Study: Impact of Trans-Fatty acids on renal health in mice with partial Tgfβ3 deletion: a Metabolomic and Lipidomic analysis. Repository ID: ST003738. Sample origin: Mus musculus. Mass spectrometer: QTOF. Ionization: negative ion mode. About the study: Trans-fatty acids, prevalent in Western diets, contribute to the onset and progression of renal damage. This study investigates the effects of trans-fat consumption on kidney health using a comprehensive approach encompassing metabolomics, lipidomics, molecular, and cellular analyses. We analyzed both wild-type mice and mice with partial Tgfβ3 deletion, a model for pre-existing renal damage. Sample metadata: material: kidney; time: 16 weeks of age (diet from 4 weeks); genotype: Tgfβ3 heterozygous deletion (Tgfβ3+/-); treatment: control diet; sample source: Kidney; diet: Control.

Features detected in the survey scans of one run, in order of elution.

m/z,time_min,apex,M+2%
160.976,22.23,2.0e3,-
180.913,22.23,1.3e3,-
718.854,22.23,9.4e2,-
266.151,22.23,9.2e2,-
576.863,22.23,9.0e2,-
143.938,22.28,1.0e3,-
166.924,22.30,1.1e3,-
94.995,22.31,2.4e3,-
146.959,22.31,2.1e3,-
303.912,22.33,1.2e3,-
134.959,22.33,8.9e2,-
306.917,22.35,1.0e3,-
1074.930,22.36,8.9e2,-
322.978,22.38,1.2e3,-
202.942,22.40,1.2e3,-
260.997,22.43,1.0e3,-
157.932,22.43,9.4e2,-
796.742,22.43,9.2e2,-
263.869,22.45,9.6e2,-
185.925,22.45,8.9e2,-
274.992,22.48,9.6e2,-
398.884,22.48,9.6e2,-
136.863,22.48,9.1e2,-
374.986,22.50,1.3e3,-
510.981,22.50,1.2e3,-
340.984,22.50,1.0e3,-
322.891,22.50,1.0e3,-
160.984,22.51,2.3e3,-
218.985,22.53,2.9e3,-
170.988,22.53,2.1e3,-
746.964,22.53,1.6e3,-
166.994,22.53,1.3e3,-
204.959,22.53,1.2e3,-
217.953,22.53,1.1e3,-
368.976,22.53,9.2e2,-
135.911,22.55,2.3e3,-
646.971,22.55,1.3e3,-
155.915,22.55,1.2e3,-
139.005,22.55,9.5e2,-
154.992,22.56,1.7e3,-
184.919,22.56,9.4e2,-
622.959,22.58,1.7e3,-
128.997,22.58,1.1e3,-
1024.944,22.58,1.0e3,-
204.982,22.60,2.1e3,-
174.998,22.60,1.6e3,-
460.985,22.60,1.4e3,-
439.889,22.60,1.1e3,-
459.000,22.60,1.0e3,-
740.960,22.61,1.9e3,-
152.902,22.61,1.1e3,-
233.944,22.61,9.5e2,-
131.996,22.63,2.1e3,-
104.996,22.63,1.7e3,-
1065.992,22.63,1.2e3,-
158.939,22.63,9.5e2,-
186.980,22.65,1.6e3,-
674.959,22.65,1.4e3,-
474.978,22.65,1.4e3,-
179.903,22.65,1.3e3,-
188.948,22.65,1.2e3,-
344.979,22.66,3.3e3,-
540.973,22.66,1.2e3,-
224.997,22.66,1.1e3,-
258.981,22.68,2.0e3,-
103.976,22.68,9.3e2,-
294.988,22.70,3.1e3,-
135.902,22.70,2.1e3,-
672.955,22.70,2.0e3,-
293.987,22.70,1.4e3,-
640.967,22.70,1.4e3,-
354.980,22.70,1.4e3,-
590.970,22.70,1.3e3,-
362.972,22.70,1.1e3,-
604.982,22.70,1.0e3,-
114.949,22.70,9.9e2,-
91.922,22.71,1.7e3,-
129.937,22.71,1.3e3,-
120.991,22.71,1.3e3,-
1165.985,22.71,1.0e3,-
269.131,22.71,9.8e2,-
236.977,22.73,1.4e3,-
424.983,22.73,1.3e3,-
526.976,22.73,1.1e3,-
490.976,22.73,9.7e2,-
690.963,22.75,1.5e3,-
610.974,22.75,1.2e3,-
660.971,22.75,1.2e3,-
450.978,22.75,1.0e3,-
656.964,22.75,9.8e2,-
562.962,22.76,3.0e3,-
512.965,22.76,2.8e3,-
812.942,22.76,2.6e3,-
160.976,22.76,2.6e3,-
462.968,22.76,2.3e3,-
572.962,22.76,1.8e3,-
304.984,22.76,1.6e3,-
624.964,22.76,1.5e3,-
626.970,22.76,1.4e3,-
454.976,22.76,9.8e2,-
